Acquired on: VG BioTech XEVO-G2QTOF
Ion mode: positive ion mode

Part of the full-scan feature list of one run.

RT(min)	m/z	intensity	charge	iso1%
2.44	107.045	8.0e1	-	-
2.45	235.114	1.6e2	-	-
2.45	79.055	1.0e2	-	-
2.45	118.036	5.9e1	-	-
2.49	163.036	4.8e2	-	-
2.55	160.038	5.5e2	-	-
2.55	188.035	1.8e2	-	-
2.55	160.041	4.1e2	-	-
2.55	206.044	2.5e2	-	-
2.56	188.032	1.2e2	-	-
2.57	207.048	4.4e1	-	-
2.64	337.099	9.4e1	-	-
2.67	163.039	1.7e3	-	-
2.67	517.138	2.3e2	-	-
2.70	145.029	5.3e2	-	-
2.77	273.065	4.3e2	-	-
2.77	499.119	2.9e2	1	25
2.77	157.050	2.4e2	-	-
2.77	709.184	2.2e2	-	-
2.77	517.133	4.0e2	1	42
2.77	325.077	2.9e2	-	-
2.79	325.064	1.5e2	-	-
2.79	298.088	1.0e2	-	-
2.80	139.037	1.0e2	-	-
2.83	296.058	8.1e1	-	-
2.84	710.182	6.6e1	-	-
2.85	709.198	5.6e2	-	-
2.85	355.102	1.7e2	-	-
2.85	129.054	1.1e2	-	-
2.85	448.108	8.4e1	-	-
2.90	145.029	4.9e2	-	-
2.95	466.104	1.6e2	-	-
3.06	90.040	1.0e2	-	-
3.07	163.038	6.8e3	-	-
3.08	145.029	2.7e3	1	12
3.08	135.044	2.0e3	1	9
3.08	89.040	1.1e3	-	-
3.08	146.036	2.4e2	-	-
3.09	145.027	2.9e3	1	11
3.09	117.033	1.8e3	1	8
3.10	77.039	1.2e2	-	-
3.11	89.038	1.1e3	-	-
3.11	107.049	1.6e2	-	-
3.12	107.044	9.3e1	-	-
3.17	136.050	5.2e1	-	-
3.41	117.032	7.3e2	-	-
3.41	145.028	8.0e2	-	-
3.44	94.065	1.9e2	-	-
3.45	96.080	7.4e2	-	-
3.45	83.049	9.1e1	-	-
3.46	240.159	6.2e3	1	17
3.46	140.107	2.7e3	-	-
3.46	112.075	1.1e3	1	8
3.46	82.064	6.9e1	-	-
3.47	109.067	3.8e1	-	-
3.48	83.073	4.0e1	-	-
3.55	86.096	8.8e2	1	9
3.56	236.175	7.9e1	-	-
3.80	224.165	6.8e3	1	14
3.80	93.069	6.0e2	-	-
3.88	650.219	9.0e2	-	-
3.88	510.189	4.2e2	-	-
3.88	147.083	1.1e2	-	-
3.88	652.227	5.7e1	-	-
4.11	287.055	2.6e4	1	18
4.11	449.108	7.0e3	1	23
4.11	153.018	4.6e2	-	-
4.11	161.024	5.0e1	-	-
4.11	290.073	4.8e1	-	-
4.14	135.043	9.4e1	-	-
4.20	286.055	3.4e1	-	-
4.36	483.200	6.4e2	-	-
4.44	630.189	1.5e2	-	-
4.47	651.206	1.1e2	-	-
4.50	271.060	5.6e3	-	-
4.50	273.069	9.5e1	-	-
4.58	463.122	1.6e3	-	-
4.58	301.071	3.7e3	-	-
4.58	286.049	6.2e2	-	-
4.65	634.226	2.6e2	1	44
4.66	632.217	3.7e3	-	-
4.66	634.206	2.8e2	-	-
4.66	493.186	2.1e2	-	-
4.67	122.026	4.0e2	-	-
4.78	499.200	3.1e2	-	-
4.78	528.184	2.4e2	-	-
4.78	473.168	1.1e2	-	-
4.78	499.216	1.1e2	-	-
4.78	187.076	9.6e1	-	-
4.79	648.213	9.7e3	1	35
4.79	509.182	1.9e3	-	-
4.79	527.194	1.4e3	-	-
4.79	122.027	1.0e3	-	-
4.79	481.187	3.8e2	-	-
4.79	651.209	3.3e2	-	-
4.79	357.151	3.7e1	-	-
4.80	171.078	1.1e2	-	-
4.84	510.185	4.9e2	-	-
4.84	491.161	1.4e2	-	-
4.84	130.048	6.8e1	-	-
